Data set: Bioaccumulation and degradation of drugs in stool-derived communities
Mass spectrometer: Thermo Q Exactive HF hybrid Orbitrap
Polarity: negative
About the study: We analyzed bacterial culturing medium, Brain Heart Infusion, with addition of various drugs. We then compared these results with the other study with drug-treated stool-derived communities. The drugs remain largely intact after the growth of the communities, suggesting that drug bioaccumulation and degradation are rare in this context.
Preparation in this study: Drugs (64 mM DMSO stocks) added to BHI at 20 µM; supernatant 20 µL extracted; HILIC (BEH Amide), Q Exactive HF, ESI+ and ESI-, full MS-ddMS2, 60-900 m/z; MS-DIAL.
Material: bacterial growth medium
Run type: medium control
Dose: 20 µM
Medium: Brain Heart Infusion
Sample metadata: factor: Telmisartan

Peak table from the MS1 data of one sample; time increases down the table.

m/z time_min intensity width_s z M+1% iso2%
287.013 1.34 1.4e5 10 - - -
171.041 1.35 6.5e5 5 - - -
329.014 1.35 4.2e5 7 - - -
394.098 1.35 4.1e5 9 - - -
197.093 1.35 2.4e5 16 - - -
335.110 1.35 2.4e5 5 - - -
204.791 1.35 1.6e5 11 - - -
505.167 1.35 1.6e5 7 - - -
507.165 1.36 1.6e5 10 - - -
281.998 1.36 1.5e5 5 - - -
239.004 1.37 5.3e5 4 - - -
259.102 1.37 3.1e5 10 - - -
383.146 1.37 1.6e5 6 - - -
243.099 1.37 1.2e6 10 - - -
241.002 1.37 5.0e5 4 - - -
202.017 1.37 3.7e5 8 - - -
307.012 1.37 2.5e5 3 - - -
130.024 1.37 2.1e5 2 - - -
337.004 1.37 1.4e5 6 - - -
108.045 1.37 1.4e5 13 - - -
283.996 1.37 1.4e5 6 - - -
116.928 1.38 6.5e5 18 - - -
61.987 1.38 6.0e5 6 - - -
285.065 1.38 2.9e5 9 - - -
305.014 1.38 2.8e5 3 - - -
409.173 1.38 2.0e5 3 - - -
290.136 1.38 1.3e5 5 - - -
219.077 1.39 7.0e5 9 1 17 -
475.183 1.39 5.2e5 5 1 27 -
477.199 1.39 4.8e5 9 - - -
356.146 1.39 2.9e5 5 - - -
273.071 1.39 2.7e5 5 - - -
226.085 1.39 2.6e5 5 - - -
432.163 1.39 2.2e5 8 - - -
287.994 1.39 2.1e5 8 - - -
511.183 1.39 1.8e5 4 - - -
406.162 1.39 1.8e5 6 - - -
271.021 1.39 1.4e5 26 - - -
207.008 1.39 1.4e5 4 - - -
339.002 1.39 1.3e5 3 - - -
451.184 1.39 1.1e6 4 1 19 -
100.933 1.39 9.9e5 14 - - -
453.200 1.39 7.5e5 5 1 22 -
293.136 1.39 5.4e5 5 - - -
201.088 1.39 5.0e5 9 - - -
199.108 1.39 3.7e5 12 - - -
262.039 1.39 3.7e5 6 - - -
332.020 1.39 2.9e5 8 - - -
430.147 1.39 2.9e5 4 - - -
227.167 1.39 2.8e5 12 - - -
112.964 1.39 1.3e5 3 - - -
87.008 1.40 1.3e6 2 - - -
425.241 1.40 1.1e6 9 1 20 -
113.035 1.40 5.9e5 8 - - -
222.974 1.40 4.5e5 13 - - -
385.173 1.40 4.1e5 4 - - -
114.019 1.40 3.8e5 9 - - -
387.189 1.40 3.7e5 5 - - -
489.200 1.40 3.3e5 6 1 28 -
325.013 1.40 3.1e5 6 - - -
165.066 1.40 2.2e5 6 - - -
227.038 1.40 2.1e5 6 - - -
96.008 1.40 1.8e5 7 - - -
167.001 1.41 3.9e5 7 - - -
181.098 1.41 3.4e5 5 - - -
487.184 1.41 3.2e5 5 1 42 -
338.109 1.41 2.7e5 7 - - -
395.146 1.41 1.9e5 4 - - -
158.050 1.41 1.8e5 12 - - -
438.200 1.41 1.5e5 6 - - -
421.173 1.41 1.4e5 5 - - -
391.136 1.41 1.3e5 7 - - -
382.162 1.42 5.7e5 5 1 19 -
267.109 1.42 4.3e5 9 - - -
436.184 1.42 2.8e5 5 - - -
316.152 1.42 2.3e5 5 - - -
293.076 1.42 2.2e5 5 - - -
361.126 1.42 1.6e5 6 - - -
101.933 1.42 1.4e5 23 - - -
190.050 1.42 1.4e5 5 - - -
303.083 1.42 2.4e5 8 - - -
257.097 1.42 2.2e5 8 - - -
116.920 1.42 1.6e5 18 - - -
412.229 1.42 1.5e5 7 - - -
248.078 1.42 1.5e5 12 - - -
319.039 1.42 1.3e5 14 - - -
314.115 1.43 1.2e6 6 1 30 -
225.024 1.43 3.8e5 4 - - -
359.146 1.43 2.9e5 6 - - -
215.973 1.43 2.7e5 13 - - -
290.125 1.43 2.6e5 7 - - -
269.114 1.43 2.2e5 34 - - -
112.962 1.43 2.1e5 3 - - -
384.178 1.43 1.8e5 6 - - -
344.146 1.43 1.4e5 8 - - -
270.099 1.44 3.2e5 5 - - -
252.948 1.44 2.7e5 26 - - -
388.188 1.44 2.5e5 9 1 30 -
199.061 1.44 2.2e5 13 - - -
182.057 1.44 2.1e5 6 - - -
213.088 1.44 2.0e5 9 - - -
306.120 1.44 1.9e5 7 - - -
418.162 1.44 1.6e5 4 - - -
159.046 1.44 5.9e5 12 - - -
247.044 1.44 3.1e5 14 - - -
216.051 1.44 3.0e5 6 - - -
257.078 1.44 2.3e5 7 - - -
274.130 1.44 1.8e5 7 - - -
275.095 1.44 1.5e5 7 - - -
263.071 1.45 1.1e6 18 - - -
211.091 1.45 6.9e5 7 - - -
135.054 1.45 4.2e5 12 - - -
313.141 1.45 4.1e5 5 - - -
367.162 1.45 3.6e5 5 - - -
246.065 1.45 2.0e5 6 - - -
126.066 1.45 1.7e5 6 - - -
157.061 1.45 1.6e5 8 - - -
301.997 1.45 1.4e5 5 - - -
133.023 1.46 9.6e5 2 - - -
125.046 1.46 9.2e5 7 - - -
410.160 1.46 2.4e5 4 - - -
408.145 1.46 1.9e5 3 - - -
336.130 1.46 1.5e5 9 - - -
133.079 1.46 9.4e5 4 - - -
411.225 1.46 6.5e5 8 - - -
203.082 1.46 2.0e5 8 - - -
339.123 1.47 2.7e5 5 - - -
298.104 1.47 1.7e5 6 - - -
264.074 1.47 1.4e5 16 - - -
218.026 1.48 1.7e5 7 - - -
181.061 1.48 1.3e5 14 - - -
216.087 1.48 1.5e6 5 1 8 -
316.107 1.48 4.7e5 7 - - -
246.088 1.48 4.5e5 7 - - -
232.975 1.48 2.1e5 12 - - -
156.058 1.48 1.7e5 2 - - -
137.035 1.48 1.3e5 8 - - -
133.021 1.49 8.0e5 4 - - -
182.996 1.49 5.5e5 11 - - -
248.033 1.49 5.0e5 5 - - -
346.115 1.49 4.8e5 5 1 18 -
369.130 1.49 3.7e5 4 - - -
152.035 1.49 3.0e5 5 - - -
176.082 1.49 2.7e5 10 - - -
229.058 1.49 2.0e5 6 - - -
250.030 1.49 1.8e5 5 - - -
256.838 1.49 1.7e5 15 - - -
259.094 1.49 1.7e5 9 - - -
133.077 1.50 9.1e5 3 - - -
398.193 1.50 2.7e5 6 - - -
198.077 1.50 1.7e5 15 - - -
311.124 1.50 1.3e5 10 - - -
258.062 1.51 4.5e5 5 - - -
153.066 1.51 1.5e5 12 - - -
326.049 1.51 4.7e5 5 - - -
248.023 1.51 4.0e5 7 - - -
133.079 1.52 6.6e5 3 - - -
454.183 1.52 5.3e5 5 1 23 -
213.059 1.52 4.1e5 5 - - -
310.120 1.52 4.1e5 7 - - -
300.073 1.52 2.2e5 5 - - -
245.045 1.52 2.0e5 7 - - -
183.041 1.52 1.5e5 6 - - -
133.023 1.53 5.7e5 2 - - -
196.072 1.53 5.6e5 6 - - -
333.083 1.53 2.8e5 9 - - -
376.181 1.53 2.8e5 6 - - -
277.184 1.53 2.2e5 7 - - -
305.216 1.53 1.6e5 8 - - -
296.042 1.53 1.5e5 7 - - -
291.200 1.53 2.2e5 9 - - -
232.939 1.53 1.6e5 10 - - -
200.056 1.54 3.9e5 5 - - -
270.066 1.54 3.9e5 7 - - -
179.034 1.54 1.7e5 12 - - -
430.220 1.54 1.6e5 7 - - -
230.050 1.54 1.4e5 7 - - -
424.176 1.55 6.4e5 6 1 20 -
460.230 1.55 1.5e5 14 - - -
80.964 1.55 1.4e5 12 - - -
362.092 1.55 1.3e5 7 - - -
241.187 1.55 4.3e5 6 - - -
128.071 1.56 4.0e5 12 - - -
224.104 1.56 2.1e5 7 - - -
155.046 1.56 1.9e5 5 - - -
215.103 1.57 7.9e5 9 1 13 -
184.043 1.57 2.5e5 6 - - -
264.088 1.57 2.5e5 5 - - -
88.011 1.57 2.5e5 10 - - -
229.037 1.57 1.9e5 5 - - -
189.033 1.58 9.8e5 6 1 9 -
214.108 1.58 3.5e5 7 - - -
342.027 1.58 1.4e5 6 - - -
133.058 1.58 1.4e5 10 - - -
500.225 1.58 3.0e5 5 - - -
241.138 1.58 1.3e5 3 - - -
172.061 1.59 1.2e6 7 1 8 -
414.188 1.59 4.0e5 6 - - -
321.109 1.59 3.6e5 6 1 28 -
302.092 1.59 3.1e5 3 - - -
